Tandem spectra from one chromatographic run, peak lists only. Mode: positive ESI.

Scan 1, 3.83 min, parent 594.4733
| m/z | rel. int. |
|---|---|
| 88.1111 | 1 |
| 95.0894 | 1 |
| 100.1124 | 12 |
| 119.0829 | 1 |
| 161.1405 | 1 |
| 209.1585 | 2 |
| 223.1691 | 1 |
| 245.2203 | 2 |
| 263.2297 | 3 |
| 279.2308 | 12 |
| 405.3730 | 4 |
| 417.3470 | 2 |
| 447.3418 | 1 |
| 477.3978 | 3 |
| 495.3607 | 1 |
| 523.4573 | 2 |
| 534.3250 | 2 |
| 541.4576 | 9 |
| 559.4744 | 26 |
| 577.3549 | 4 |
| 577.4811 | 20 |
| 594.4732 | 100 |

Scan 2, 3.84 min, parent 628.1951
| m/z | rel. int. |
|---|---|
| 73.0487 | 2 |
| 147.0653 | 1 |
| 149.0467 | 1 |
| 207.0320 | 6 |
| 223.0628 | 23 |
| 241.0754 | 4 |
| 266.9997 | 16 |
| 281.0508 | 19 |
| 297.0837 | 8 |
| 341.0178 | 17 |
| 355.0704 | 88 |
| 371.1020 | 100 |
| 389.1147 | 3 |
| 429.0906 | 16 |
| 445.1194 | 29 |
| 577.1182 | 2 |
| 593.1542 | 8 |
| 611.1697 | 6 |
| 628.1949 | 76 |

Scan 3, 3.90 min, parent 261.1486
| m/z | rel. int. |
|---|---|
| 54.9902 | 6 |
| 98.9750 | 100 |
| 99.9797 | 34 |
| 140.0004 | 40 |
| 141.0025 | 18 |
| 141.0399 | 5 |
| 158.9991 | 25 |
| 159.0312 | 46 |
| 160.0002 | 22 |
| 160.0357 | 36 |
| 177.0831 | 6 |
| 179.1116 | 4 |
| 200.0280 | 7 |
| 201.0266 | 9 |
| 201.0632 | 23 |
| 202.1305 | 5 |
| 219.0513 | 6 |
| 219.0889 | 9 |
| 219.1239 | 5 |
| 220.0528 | 6 |
| 220.1096 | 5 |
| 226.1433 | 6 |

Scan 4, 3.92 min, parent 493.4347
| m/z | rel. int. |
|---|---|
| 59.0641 | 29 |
| 83.0859 | 4 |
| 100.1133 | 25 |
| 101.1156 | 19 |
| 102.1273 | 100 |
| 103.0848 | 5 |
| 103.1321 | 29 |
| 150.0290 | 4 |
| 213.1146 | 3 |
| 251.0405 | 5 |
| 307.1156 | 3 |
| 308.1070 | 5 |
| 363.1721 | 3 |
| 364.1735 | 26 |
| 394.2342 | 11 |
| 410.2196 | 7 |
| 410.2782 | 10 |
| 412.1185 | 9 |
| 420.2426 | 29 |
| 433.3120 | 13 |
| 476.1759 | 4 |
| 476.2965 | 37 |

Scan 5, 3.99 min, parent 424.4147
| m/z | rel. int. |
|---|---|
| 55.0563 | 3 |
| 59.0647 | 2 |
| 83.0856 | 9 |
| 88.1134 | 4 |
| 89.0624 | 4 |
| 100.1133 | 100 |
| 133.0858 | 5 |
| 177.1164 | 2 |
| 180.1731 | 3 |
| 208.1696 | 7 |
| 239.1500 | 24 |
| 283.1682 | 3 |
| 308.2654 | 7 |
| 325.2278 | 3 |
| 325.2879 | 28 |
| 325.3372 | 9 |
| 341.1932 | 7 |
| 364.2038 | 2 |
| 366.2389 | 2 |
| 382.2050 | 3 |
| 407.3347 | 17 |
| 424.4174 | 82 |

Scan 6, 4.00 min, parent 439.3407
| m/z | rel. int. |
|---|---|
| 67.0571 | 15 |
| 85.1011 | 5 |
| 100.1112 | 42 |
| 127.0713 | 13 |
| 177.1248 | 16 |
| 214.9518 | 43 |
| 240.1642 | 14 |
| 299.2558 | 41 |
| 318.9485 | 21 |
| 333.3180 | 81 |
| 340.2364 | 22 |
| 351.3225 | 100 |
| 352.3505 | 11 |
| 361.3086 | 11 |
| 398.2962 | 35 |
| 403.3573 | 71 |
| 421.3600 | 97 |
| 421.3711 | 55 |
| 422.3667 | 37 |

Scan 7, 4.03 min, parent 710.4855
| m/z | rel. int. |
|---|---|
| 59.0636 | 6 |
| 100.1119 | 17 |
| 119.0841 | 6 |
| 133.0698 | 3 |
| 237.1486 | 1 |
| 331.3079 | 4 |
| 397.1950 | 2 |
| 411.1664 | 2 |
| 531.2855 | 5 |
| 611.2875 | 12 |
| 611.4400 | 34 |
| 625.3926 | 2 |
| 625.4201 | 7 |
| 625.4357 | 2 |
| 648.7325 | 2 |
| 650.2523 | 2 |
| 650.3404 | 2 |
| 665.3445 | 5 |
| 666.4137 | 20 |
| 693.3646 | 4 |
| 693.4051 | 8 |
| 710.4944 | 100 |

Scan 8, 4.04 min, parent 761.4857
| m/z | rel. int. |
|---|---|
| 179.1058 | 4 |
| 203.1425 | 1 |
| 219.1745 | 87 |
| 632.3317 | 2 |
| 688.3999 | 4 |
| 744.4572 | 11 |
| 761.4860 | 100 |

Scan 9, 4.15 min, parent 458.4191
| m/z | rel. int. |
|---|---|
| 88.0763 | 30 |
| 88.1135 | 82 |
| 100.1114 | 2 |
| 100.1205 | 4 |
| 121.1014 | 2 |
| 133.0620 | 2 |
| 173.0451 | 1 |
| 398.2934 | 3 |
| 398.3033 | 4 |
| 398.3128 | 1 |
| 398.3311 | 2 |
| 416.3547 | 4 |
| 417.2770 | 2 |
| 422.2609 | 3 |
| 423.3521 | 2 |
| 423.3724 | 4 |
| 423.4174 | 2 |
| 440.3394 | 3 |
| 441.3063 | 3 |
| 441.3380 | 2 |
| 441.3929 | 2 |
| 458.4131 | 100 |

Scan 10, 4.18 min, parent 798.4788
| m/z | rel. int. |
|---|---|
| 100.1133 | 2 |
| 113.1329 | 1 |
| 119.0852 | 1 |
| 149.0233 | 10 |
| 167.0335 | 3 |
| 184.0737 | 7 |
| 261.1512 | 2 |
| 279.1590 | 3 |
| 391.2852 | 47 |
| 408.3147 | 2 |
| 431.2157 | 1 |
| 431.2458 | 2 |
| 497.1950 | 1 |
| 563.2648 | 1 |
| 565.3086 | 2 |
| 699.3766 | 8 |
| 699.4068 | 1 |
| 699.4462 | 2 |
| 738.3682 | 1 |
| 738.4313 | 1 |
| 780.5492 | 18 |
| 798.4834 | 100 |

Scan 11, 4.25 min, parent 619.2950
| m/z | rel. int. |
|---|---|
| 59.0621 | 1 |
| 117.0096 | 2 |
| 305.0898 | 1 |
| 361.1529 | 2 |
| 417.2166 | 1 |
| 473.2858 | 1 |
| 507.1629 | 1 |
| 519.2516 | 1 |
| 533.2256 | 2 |
| 559.0656 | 1 |
| 563.2357 | 5 |
| 589.2805 | 11 |
| 589.3146 | 1 |
| 619.2931 | 100 |

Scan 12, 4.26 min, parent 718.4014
| m/z | rel. int. |
|---|---|
| 83.0860 | 1 |
| 100.1125 | 11 |
| 184.0732 | 6 |
| 185.0784 | 1 |
| 463.3289 | 3 |
| 464.3334 | 4 |
| 583.4576 | 1 |
| 617.1752 | 1 |
| 618.1932 | 1 |
| 619.1868 | 1 |
| 700.5289 | 1 |
| 700.5538 | 1 |
| 701.2339 | 1 |
| 718.3997 | 100 |

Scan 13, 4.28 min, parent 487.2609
| m/z | rel. int. |
|---|---|
| 59.0658 | 1 |
| 83.0505 | 6 |
| 88.1150 | 3 |
| 89.1183 | 2 |
| 97.0807 | 3 |
| 100.1099 | 2 |
| 119.0791 | 1 |
| 119.0916 | 2 |
| 133.0619 | 2 |
| 156.0889 | 2 |
| 159.0165 | 2 |
| 159.0788 | 2 |
| 171.1071 | 1 |
| 171.1194 | 7 |
| 211.0541 | 6 |
| 323.1755 | 5 |
| 353.1864 | 26 |
| 353.2251 | 2 |
| 400.2828 | 2 |
| 426.9648 | 1 |
| 427.2769 | 1 |
| 487.2625 | 100 |

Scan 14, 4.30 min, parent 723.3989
| m/z | rel. int. |
|---|---|
| 59.0631 | 4 |
| 100.1127 | 2 |
| 119.0896 | 1 |
| 603.4319 | 7 |
| 608.5620 | 2 |
| 663.3719 | 11 |
| 723.3990 | 100 |

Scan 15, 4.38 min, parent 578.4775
| m/z | rel. int. |
|---|---|
| 100.1140 | 3 |
| 223.1673 | 1 |
| 245.2200 | 1 |
| 263.2372 | 3 |
| 279.2339 | 4 |
| 280.2354 | 1 |
| 281.2409 | 2 |
| 307.2648 | 2 |
| 391.3584 | 1 |
| 417.3587 | 2 |
| 419.3536 | 6 |
| 431.3920 | 2 |
| 443.3508 | 2 |
| 449.3622 | 1 |
| 461.3565 | 3 |
| 461.3758 | 2 |
| 477.3991 | 1 |
| 479.3719 | 22 |
| 525.4703 | 8 |
| 543.4773 | 23 |
| 561.3546 | 2 |
| 561.4843 | 100 |

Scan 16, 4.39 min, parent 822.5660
| m/z | rel. int. |
|---|---|
| 184.0719 | 16 |
| 350.1692 | 1 |
| 667.3484 | 2 |
| 762.3754 | 1 |
| 763.4717 | 1 |
| 787.5010 | 2 |
| 804.5512 | 67 |
| 822.5588 | 100 |

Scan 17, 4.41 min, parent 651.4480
| m/z | rel. int. |
|---|---|
| 100.1155 | 2 |
| 130.0234 | 8 |
| 166.0488 | 6 |
| 184.0727 | 77 |
| 185.0758 | 17 |
| 198.0888 | 68 |
| 219.1739 | 48 |
| 220.0827 | 8 |
| 261.1090 | 9 |
| 319.1998 | 5 |
| 416.2555 | 100 |
| 634.3748 | 6 |
| 634.3986 | 7 |
| 634.4336 | 9 |

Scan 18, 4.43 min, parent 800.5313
| m/z | rel. int. |
|---|---|
| 184.0723 | 18 |
| 185.0755 | 1 |
| 391.2856 | 1 |
| 392.2909 | 2 |
| 393.2892 | 1 |
| 696.4351 | 1 |
| 701.4032 | 1 |
| 720.5467 | 2 |
| 744.4901 | 1 |
| 782.5698 | 100 |

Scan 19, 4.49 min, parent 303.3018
| m/z | rel. int. |
|---|---|
| 88.0771 | 8 |
| 88.1056 | 13 |
| 88.1158 | 4 |
| 107.0851 | 12 |
| 121.1176 | 12 |
| 135.1296 | 13 |
| 138.9627 | 39 |
| 139.0103 | 3 |
| 147.0895 | 14 |
| 149.1301 | 7 |
| 181.0147 | 4 |
| 219.1230 | 8 |
| 220.1448 | 4 |
| 220.9727 | 4 |
| 247.1297 | 9 |
| 303.3051 | 100 |

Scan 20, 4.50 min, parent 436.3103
| m/z | rel. int. |
|---|---|
| 57.0717 | 2 |
| 71.0875 | 2 |
| 113.1336 | 2 |
| 147.1155 | 2 |
| 149.0235 | 48 |
| 167.0337 | 9 |
| 261.1443 | 2 |
| 279.1604 | 8 |
| 280.1169 | 1 |
| 293.1687 | 3 |
| 337.1913 | 4 |
| 374.2706 | 2 |
| 376.2892 | 42 |
| 391.2852 | 59 |
| 418.1738 | 1 |
| 418.3349 | 1 |
| 418.3924 | 1 |
| 419.1649 | 100 |
| 419.2560 | 1 |
| 419.3203 | 9 |
| 419.3788 | 1 |
| 436.3139 | 60 |

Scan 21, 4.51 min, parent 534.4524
| m/z | rel. int. |
|---|---|
| 83.0885 | 7 |
| 100.1128 | 19 |
| 244.9965 | 6 |
| 291.1928 | 9 |
| 305.2481 | 11 |
| 323.2266 | 7 |
| 361.3263 | 10 |
| 369.0062 | 8 |
| 377.0826 | 8 |
| 379.2819 | 8 |
| 397.0508 | 27 |
| 427.0930 | 8 |
| 433.1518 | 64 |
| 435.3444 | 68 |
| 435.4004 | 11 |
| 439.1318 | 37 |
| 452.3649 | 11 |
| 452.3846 | 22 |
| 474.2909 | 9 |
| 474.3233 | 11 |
| 499.2285 | 9 |
| 534.4507 | 100 |

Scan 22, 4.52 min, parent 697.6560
| m/z | rel. int. |
|---|---|
| 184.0724 | 33 |
| 360.3229 | 100 |
| 414.2885 | 13 |
| 512.4367 | 6 |
| 512.4607 | 12 |
| 513.4357 | 15 |
| 514.4449 | 54 |
| 582.5489 | 15 |
| 635.7518 | 9 |
| 637.3399 | 4 |
| 637.4213 | 14 |
| 637.4556 | 7 |
| 638.4390 | 52 |

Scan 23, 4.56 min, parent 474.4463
| m/z | rel. int. |
|---|---|
| 117.0097 | 2 |
| 147.0203 | 11 |
| 147.1174 | 2 |
| 148.0236 | 3 |
| 148.1199 | 2 |
| 159.0203 | 1 |
| 165.0311 | 4 |
| 166.0338 | 1 |
| 210.9921 | 3 |
| 229.0023 | 4 |
| 230.0062 | 1 |
| 305.0344 | 3 |
| 306.0379 | 3 |
| 361.0966 | 5 |
| 362.1002 | 10 |
| 362.1967 | 2 |
| 388.1523 | 1 |
| 417.1597 | 26 |
| 418.1632 | 100 |

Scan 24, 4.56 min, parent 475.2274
| m/z | rel. int. |
|---|---|
| 117.0083 | 1 |
| 147.0208 | 6 |
| 147.1169 | 2 |
| 148.0234 | 3 |
| 148.1212 | 1 |
| 149.0254 | 2 |
| 165.0300 | 2 |
| 166.0340 | 1 |
| 210.9917 | 2 |
| 229.0011 | 2 |
| 279.1176 | 1 |
| 305.0299 | 2 |
| 306.0402 | 2 |
| 307.0385 | 2 |
| 335.1780 | 2 |
| 361.0959 | 2 |
| 362.0995 | 4 |
| 363.1035 | 7 |
| 417.1599 | 7 |
| 418.1630 | 27 |
| 419.1651 | 100 |
| 475.2268 | 74 |

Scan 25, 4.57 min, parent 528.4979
| m/z | rel. int. |
|---|---|
| 55.0555 | 2 |
| 59.0618 | 1 |
| 83.0890 | 4 |
| 88.1105 | 2 |
| 100.1127 | 52 |
| 163.1536 | 2 |
| 185.1538 | 1 |
| 283.2571 | 1 |
| 341.2940 | 2 |
| 379.3199 | 1 |
| 393.3693 | 2 |
| 411.3811 | 11 |
| 444.1591 | 1 |
| 468.3170 | 1 |
| 469.2643 | 2 |
| 469.3515 | 2 |
| 487.3848 | 3 |
| 493.4171 | 2 |
| 511.3583 | 2 |
| 511.4006 | 5 |
| 511.4413 | 2 |
| 528.4933 | 100 |

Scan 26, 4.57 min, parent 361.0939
| m/z | rel. int. |
|---|---|
| 106.0385 | 3 |
| 147.0201 | 5 |
| 159.0805 | 6 |
| 163.0768 | 3 |
| 164.0818 | 5 |
| 187.1149 | 5 |
| 215.1383 | 5 |
| 223.0448 | 6 |
| 223.0563 | 6 |
| 229.0046 | 7 |
| 240.9883 | 17 |
| 241.0657 | 3 |
| 249.0716 | 3 |
| 256.8598 | 3 |
| 262.1551 | 3 |
| 279.1147 | 8 |
| 279.1374 | 3 |
| 287.0252 | 4 |
| 301.0442 | 3 |
| 305.0276 | 16 |
| 305.1279 | 5 |
| 361.0988 | 100 |

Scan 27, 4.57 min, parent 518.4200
| m/z | rel. int. |
|---|---|
| 55.0537 | 1 |
| 55.0601 | 1 |
| 83.0869 | 4 |
| 100.1125 | 47 |
| 102.0937 | 1 |
| 249.0649 | 2 |
| 305.1342 | 4 |
| 335.1775 | 1 |
| 361.1929 | 13 |
| 417.1597 | 14 |
| 417.2524 | 11 |
| 419.3206 | 4 |
| 473.3195 | 26 |
| 518.4224 | 100 |

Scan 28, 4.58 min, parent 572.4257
| m/z | rel. int. |
|---|---|
| 83.0869 | 1 |
| 100.1133 | 11 |
| 213.1689 | 1 |
| 215.1409 | 1 |
| 271.2024 | 2 |
| 279.1039 | 1 |
| 279.1203 | 2 |
| 305.0348 | 1 |
| 335.1760 | 4 |
| 361.0970 | 4 |
| 361.1946 | 8 |
| 417.1599 | 18 |
| 417.2555 | 6 |
| 451.3524 | 1 |
| 473.2119 | 1 |
| 473.3169 | 14 |
| 537.4656 | 1 |
| 572.4221 | 100 |

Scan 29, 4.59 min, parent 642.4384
| m/z | rel. int. |
|---|---|
| 105.0722 | 3 |
| 119.0861 | 14 |
| 129.0541 | 3 |
| 239.2368 | 11 |
| 367.2877 | 4 |
| 385.2961 | 26 |
| 400.0700 | 3 |
| 453.1245 | 3 |
| 456.1242 | 3 |
| 457.1235 | 3 |
| 487.3418 | 15 |
| 505.3557 | 42 |
| 511.1926 | 3 |
| 512.2029 | 8 |
| 513.1965 | 8 |
| 568.2714 | 3 |
| 569.2631 | 11 |
| 601.4403 | 3 |
| 625.3220 | 96 |
| 625.4064 | 100 |
| 625.4902 | 3 |
| 642.4375 | 63 |

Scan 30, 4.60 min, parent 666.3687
| m/z | rel. int. |
|---|---|
| 223.0514 | 2 |
| 271.2052 | 1 |
| 279.1144 | 2 |
| 335.1773 | 2 |
| 433.1527 | 2 |
| 453.1242 | 3 |
| 509.1865 | 12 |
| 565.2493 | 10 |
| 621.3114 | 100 |
| 666.3691 | 86 |

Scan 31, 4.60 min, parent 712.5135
| m/z | rel. int. |
|---|---|
| 74.0635 | 4 |
| 88.0770 | 29 |
| 88.1125 | 48 |
| 89.0803 | 9 |
| 89.1150 | 17 |
| 565.2691 | 8 |
| 621.3093 | 100 |
| 625.3279 | 17 |
| 643.2903 | 52 |
| 644.2897 | 48 |
| 652.1563 | 4 |
| 652.3744 | 17 |
| 668.2979 | 4 |
| 668.3354 | 13 |
| 694.3669 | 99 |
| 694.3986 | 4 |
| 708.4188 | 44 |
| 712.5208 | 65 |

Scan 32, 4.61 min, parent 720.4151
| m/z | rel. int. |
|---|---|
| 55.0576 | 1 |
| 83.0875 | 3 |
| 100.1134 | 21 |
| 433.1555 | 1 |
| 509.1852 | 2 |
| 565.2499 | 2 |
| 621.3113 | 32 |
| 718.1115 | 3 |
| 720.4144 | 100 |

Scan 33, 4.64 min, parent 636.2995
| m/z | rel. int. |
|---|---|
| 184.0756 | 8 |
| 219.1750 | 30 |
| 233.1811 | 10 |
| 355.0738 | 6 |
| 453.1216 | 9 |
| 509.1908 | 14 |
| 532.0686 | 2 |
| 565.2408 | 37 |
| 619.2957 | 23 |
| 621.3101 | 100 |
| 622.3067 | 10 |
| 636.2980 | 37 |

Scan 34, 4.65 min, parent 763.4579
| m/z | rel. int. |
|---|---|
| 142.1340 | 1 |
| 143.1179 | 23 |
| 143.1541 | 100 |
| 184.0720 | 2 |
| 621.3177 | 3 |
| 643.2886 | 4 |
| 703.3025 | 29 |
| 704.3056 | 1 |
| 719.3060 | 1 |
| 721.3102 | 2 |
| 722.2571 | 2 |
| 763.4492 | 65 |

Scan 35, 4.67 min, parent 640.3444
| m/z | rel. int. |
|---|---|
| 223.0516 | 4 |
| 224.0547 | 3 |
| 271.2056 | 2 |
| 272.2094 | 3 |
| 273.2122 | 2 |
| 279.1150 | 3 |
| 280.1183 | 4 |
| 281.1206 | 2 |
| 335.1779 | 3 |
| 336.1810 | 5 |
| 337.1841 | 4 |
| 453.1223 | 2 |
| 454.1257 | 5 |
| 455.1285 | 7 |
| 509.1855 | 3 |
| 510.1887 | 18 |
| 511.1912 | 27 |
| 566.2516 | 9 |
| 567.2536 | 30 |
| 622.3140 | 8 |
| 623.3154 | 100 |
| 640.3423 | 15 |

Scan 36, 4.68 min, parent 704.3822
| m/z | rel. int. |
|---|---|
| 223.0642 | 8 |
| 281.0510 | 8 |
| 283.0486 | 5 |
| 341.0202 | 9 |
| 342.0181 | 5 |
| 343.0155 | 11 |
| 355.0690 | 19 |
| 356.0685 | 11 |
| 357.0691 | 23 |
| 371.1017 | 18 |
| 372.1020 | 11 |
| 373.1004 | 22 |
| 429.0876 | 9 |
| 430.0901 | 7 |
| 431.0863 | 22 |
| 445.1212 | 9 |
| 446.1200 | 7 |
| 447.1185 | 21 |
| 643.2969 | 10 |
| 644.2949 | 100 |
| 669.1755 | 11 |
| 704.3808 | 6 |

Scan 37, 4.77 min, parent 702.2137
| m/z | rel. int. |
|---|---|
| 184.0745 | 12 |
| 207.0358 | 3 |
| 221.0887 | 4 |
| 223.0627 | 16 |
| 266.9988 | 7 |
| 281.0511 | 15 |
| 297.0812 | 9 |
| 315.0966 | 3 |
| 341.0186 | 24 |
| 355.0721 | 41 |
| 371.1002 | 47 |
| 429.0877 | 37 |
| 445.1235 | 37 |
| 503.1095 | 5 |
| 509.1971 | 5 |
| 519.1470 | 4 |
| 642.2805 | 3 |
| 643.2944 | 11 |
| 644.2930 | 18 |
| 651.1567 | 4 |
| 667.1789 | 20 |
| 702.2119 | 100 |

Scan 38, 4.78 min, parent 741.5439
| m/z | rel. int. |
|---|---|
| 184.0737 | 2 |
| 282.2776 | 1 |
| 283.2847 | 1 |
| 558.4849 | 15 |
| 587.4011 | 1 |
| 621.4126 | 2 |
| 681.3746 | 2 |
| 681.4067 | 1 |
| 682.4861 | 13 |
| 723.4979 | 1 |
| 741.5510 | 100 |

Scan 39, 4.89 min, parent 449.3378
| m/z | rel. int. |
|---|---|
| 59.0629 | 57 |
| 84.0855 | 1 |
| 100.1143 | 1 |
| 223.1209 | 1 |
| 241.0590 | 1 |
| 350.1646 | 2 |
| 350.3440 | 14 |
| 359.2095 | 1 |
| 365.1807 | 1 |
| 366.1226 | 1 |
| 366.1708 | 1 |
| 366.2227 | 1 |
| 371.2945 | 2 |
| 407.3171 | 1 |
| 431.3331 | 1 |
| 431.3785 | 1 |
| 431.4058 | 2 |
| 432.3090 | 1 |
| 449.3373 | 100 |

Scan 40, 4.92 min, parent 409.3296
| m/z | rel. int. |
|---|---|
| 57.0734 | 9 |
| 71.0874 | 5 |
| 135.0841 | 6 |
| 149.0229 | 75 |
| 149.0619 | 6 |
| 150.0272 | 33 |
| 151.0746 | 5 |
| 165.0935 | 7 |
| 177.0950 | 7 |
| 187.1112 | 5 |
| 219.1384 | 5 |
| 243.1717 | 4 |
| 280.1671 | 8 |
| 293.2100 | 8 |
| 321.2318 | 5 |
| 321.2455 | 9 |
| 335.2589 | 8 |
| 367.2662 | 4 |
| 373.3154 | 4 |
| 391.3149 | 11 |
| 392.2874 | 53 |
| 409.3253 | 100 |

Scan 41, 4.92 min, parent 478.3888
| m/z | rel. int. |
|---|---|
| 59.0629 | 1 |
| 88.0772 | 24 |
| 88.1134 | 100 |
| 149.0236 | 2 |
| 275.1694 | 1 |
| 279.2195 | 2 |
| 391.2942 | 4 |
| 418.1600 | 2 |
| 433.3219 | 3 |

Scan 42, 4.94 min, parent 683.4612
| m/z | rel. int. |
|---|---|
| 59.0638 | 4 |
| 335.1807 | 1 |
| 410.2821 | 2 |
| 453.1269 | 1 |
| 510.1970 | 2 |
| 511.1814 | 1 |
| 511.2026 | 1 |
| 511.2122 | 1 |
| 566.2416 | 1 |
| 567.2227 | 1 |
| 567.2398 | 1 |
| 567.2729 | 2 |
| 622.3001 | 2 |
| 623.2865 | 1 |
| 623.3159 | 12 |
| 623.3542 | 1 |
| 623.4330 | 2 |
| 623.4603 | 3 |
| 624.4240 | 2 |
| 625.4240 | 1 |
| 666.3409 | 1 |
| 683.4618 | 100 |

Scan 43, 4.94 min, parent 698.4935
| m/z | rel. int. |
|---|---|
| 59.0652 | 1 |
| 74.0969 | 1 |
| 74.1042 | 1 |
| 100.1137 | 3 |
| 383.2500 | 9 |
| 515.4108 | 3 |
| 515.4566 | 3 |
| 638.2739 | 6 |
| 638.4647 | 3 |
| 639.4579 | 16 |
| 698.4951 | 100 |

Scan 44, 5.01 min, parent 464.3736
| m/z | rel. int. |
|---|---|
| 59.0678 | 1 |
| 74.0982 | 43 |
| 88.1110 | 2 |
| 100.1105 | 2 |
| 100.1239 | 1 |
| 149.0232 | 2 |
| 343.0210 | 1 |
| 365.2440 | 3 |
| 381.1735 | 2 |
| 381.2149 | 6 |
| 406.2406 | 6 |
| 417.3144 | 3 |
| 419.3480 | 10 |
| 429.3788 | 2 |
| 431.0908 | 5 |
| 446.3504 | 6 |
| 464.3785 | 100 |

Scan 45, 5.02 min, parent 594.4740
| m/z | rel. int. |
|---|---|
| 83.0877 | 1 |
| 88.1142 | 1 |
| 100.1127 | 25 |
| 184.0736 | 3 |
| 293.2159 | 2 |
| 379.3529 | 2 |
| 397.3797 | 4 |
| 427.3631 | 3 |
| 445.3647 | 1 |
| 460.3609 | 1 |
| 487.0516 | 2 |
| 495.2608 | 3 |
| 541.4894 | 5 |
| 559.4453 | 3 |
| 577.4930 | 11 |
| 594.4744 | 100 |

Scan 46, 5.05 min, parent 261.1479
| m/z | rel. int. |
|---|---|
| 54.9877 | 4 |
| 88.1105 | 14 |
| 98.9751 | 100 |
| 99.9780 | 25 |
| 100.0355 | 6 |
| 140.0022 | 45 |
| 141.0022 | 9 |
| 158.9954 | 13 |
| 159.0317 | 47 |
| 160.0369 | 41 |
| 165.0226 | 2 |
| 201.0310 | 11 |
| 201.0473 | 8 |
| 201.0669 | 12 |
| 216.1448 | 11 |
| 219.1327 | 6 |

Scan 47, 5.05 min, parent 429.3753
| m/z | rel. int. |
|---|---|
| 59.0601 | 2 |
| 59.0677 | 1 |
| 88.1096 | 6 |
| 100.1131 | 4 |
| 137.0935 | 4 |
| 165.0899 | 80 |
| 205.1162 | 8 |
| 346.1566 | 3 |
| 383.3143 | 2 |
| 383.3322 | 7 |
| 401.3434 | 1 |
| 429.3692 | 100 |

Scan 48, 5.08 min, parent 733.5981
| m/z | rel. int. |
|---|---|
| 184.0730 | 30 |
| 657.5295 | 1 |
| 675.5432 | 100 |
| 733.5965 | 17 |

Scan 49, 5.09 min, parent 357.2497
| m/z | rel. int. |
|---|---|
| 55.0575 | 1 |
| 83.0906 | 2 |
| 86.1018 | 3 |
| 88.1122 | 2 |
| 100.1070 | 1 |
| 100.1192 | 2 |
| 102.0922 | 1 |
| 104.1054 | 2 |
| 118.9209 | 5 |
| 136.9316 | 2 |
| 162.9467 | 20 |
| 164.9256 | 2 |
| 222.0214 | 7 |
| 236.2328 | 6 |
| 236.2457 | 3 |
| 255.9630 | 1 |
| 256.9564 | 1 |
| 264.2661 | 5 |
| 270.2102 | 1 |
| 338.9977 | 2 |
| 348.2455 | 26 |
| 357.2496 | 100 |

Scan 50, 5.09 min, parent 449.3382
| m/z | rel. int. |
|---|---|
| 59.0632 | 52 |
| 59.0856 | 2 |
| 84.0824 | 1 |
| 100.1181 | 2 |
| 350.2205 | 1 |
| 350.3423 | 20 |
| 389.3337 | 3 |
| 389.3607 | 2 |
| 449.3354 | 100 |

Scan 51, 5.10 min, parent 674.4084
| m/z | rel. int. |
|---|---|
| 100.1090 | 4 |
| 184.0706 | 38 |
| 545.2974 | 11 |
| 557.1588 | 8 |
| 567.4418 | 6 |
| 575.4709 | 11 |
| 614.1654 | 36 |
| 614.1862 | 38 |
| 614.2095 | 6 |
| 616.1725 | 100 |
| 674.4041 | 5 |

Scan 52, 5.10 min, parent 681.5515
| m/z | rel. int. |
|---|---|
| 468.4740 | 2 |
| 474.4632 | 1 |
| 492.4815 | 1 |
| 498.4853 | 13 |
| 509.1816 | 1 |
| 565.2441 | 2 |
| 621.3125 | 7 |
| 622.3223 | 1 |
| 622.4765 | 24 |
| 681.5511 | 100 |

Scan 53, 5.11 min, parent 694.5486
| m/z | rel. int. |
|---|---|
| 184.0690 | 3 |
| 280.2637 | 7 |
| 346.0147 | 4 |
| 448.7829 | 10 |
| 474.4656 | 37 |
| 492.4781 | 37 |
| 579.5331 | 100 |
| 610.3971 | 5 |
| 624.4119 | 4 |
| 628.4009 | 5 |
| 654.4182 | 11 |
| 664.9787 | 37 |
| 665.4747 | 3 |
| 692.2888 | 3 |

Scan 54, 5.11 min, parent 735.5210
| m/z | rel. int. |
|---|---|
| 184.0727 | 22 |
| 185.0763 | 6 |
| 186.0780 | 3 |
| 459.7758 | 2 |
| 514.4614 | 2 |
| 552.4708 | 2 |
| 616.1749 | 2 |
| 617.1766 | 5 |
| 638.4514 | 5 |
| 654.4181 | 2 |
| 675.5475 | 1 |
| 675.9742 | 1 |
| 676.5485 | 13 |
| 677.5481 | 100 |
| 697.5284 | 10 |
| 705.5065 | 8 |
| 735.5199 | 30 |

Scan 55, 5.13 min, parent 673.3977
| m/z | rel. int. |
|---|---|
| 100.1210 | 27 |
| 184.0704 | 100 |
| 574.3883 | 32 |
| 574.4089 | 81 |
| 614.1816 | 33 |

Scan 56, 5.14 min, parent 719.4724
| m/z | rel. int. |
|---|---|
| 99.0913 | 2 |
| 124.9420 | 2 |
| 125.0004 | 2 |
| 163.1141 | 1 |
| 184.0732 | 71 |
| 203.1422 | 1 |
| 219.1754 | 98 |
| 278.1109 | 2 |
| 496.2815 | 19 |
| 616.4035 | 44 |
| 617.2021 | 9 |
| 638.4236 | 2 |
| 646.3913 | 6 |
| 675.5500 | 3 |
| 675.5812 | 2 |
| 697.5213 | 8 |
| 702.4495 | 100 |

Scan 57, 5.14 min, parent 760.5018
| m/z | rel. int. |
|---|---|
| 59.0625 | 6 |
| 184.0737 | 81 |
| 185.0736 | 4 |
| 697.5264 | 8 |
| 698.3560 | 2 |
| 698.5253 | 3 |
| 700.4324 | 4 |
| 700.5372 | 5 |
| 702.5089 | 9 |
| 702.5596 | 4 |
| 743.5414 | 4 |
| 760.5067 | 100 |

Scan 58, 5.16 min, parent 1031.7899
| m/z | rel. int. |
|---|---|
| 584.2518 | 1 |
| 585.4106 | 2 |
| 639.5082 | 1 |
| 640.4973 | 3 |
| 697.5048 | 2 |
| 697.5173 | 16 |
| 698.5209 | 7 |
| 782.5142 | 1 |
| 837.4820 | 2 |
| 970.9295 | 3 |
| 971.4177 | 3 |
| 1000.9427 | 1 |
| 1031.7856 | 100 |

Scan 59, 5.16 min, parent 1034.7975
| m/z | rel. int. |
|---|---|
| 235.1911 | 6 |
| 413.2651 | 6 |
| 414.2627 | 4 |
| 414.2754 | 2 |
| 414.3788 | 5 |
| 514.4532 | 5 |
| 638.4200 | 4 |
| 638.4664 | 7 |
| 639.4636 | 7 |
| 643.3008 | 10 |
| 644.2873 | 4 |
| 644.3125 | 3 |
| 697.5305 | 100 |
| 698.5156 | 6 |
| 699.5165 | 5 |
| 973.9378 | 1 |
| 974.4070 | 6 |
| 1003.9010 | 4 |
| 1034.7932 | 92 |

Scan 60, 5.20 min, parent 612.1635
| m/z | rel. int. |
|---|---|
| 191.0007 | 1 |
| 207.0314 | 12 |
| 223.0639 | 25 |
| 265.0187 | 3 |
| 267.0003 | 6 |
| 281.0517 | 100 |
| 297.0829 | 57 |
| 299.0637 | 7 |
| 355.0705 | 71 |
| 371.1010 | 5 |
| 373.0850 | 6 |
| 415.0327 | 1 |
| 487.0551 | 2 |
| 595.1390 | 26 |
| 612.1655 | 75 |

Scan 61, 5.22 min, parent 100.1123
| m/z | rel. int. |
|---|---|
| 53.0415 | 3 |
| 55.0579 | 100 |
| 83.0880 | 76 |
| 100.1144 | 61 |

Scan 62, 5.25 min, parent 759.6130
| m/z | rel. int. |
|---|---|
| 184.0732 | 26 |
| 683.5447 | 1 |
| 701.5601 | 100 |
| 759.6033 | 24 |

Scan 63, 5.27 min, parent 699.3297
| m/z | rel. int. |
|---|---|
| 119.0853 | 18 |
| 120.0875 | 9 |
| 184.0700 | 60 |
| 516.4898 | 18 |
| 520.3694 | 12 |
| 579.5406 | 7 |
| 639.1594 | 21 |
| 639.1790 | 41 |
| 640.4489 | 86 |
| 640.4839 | 7 |
| 654.4474 | 55 |
| 664.4467 | 21 |
| 675.5454 | 21 |
| 697.5275 | 100 |

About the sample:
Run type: pooled QC
Method: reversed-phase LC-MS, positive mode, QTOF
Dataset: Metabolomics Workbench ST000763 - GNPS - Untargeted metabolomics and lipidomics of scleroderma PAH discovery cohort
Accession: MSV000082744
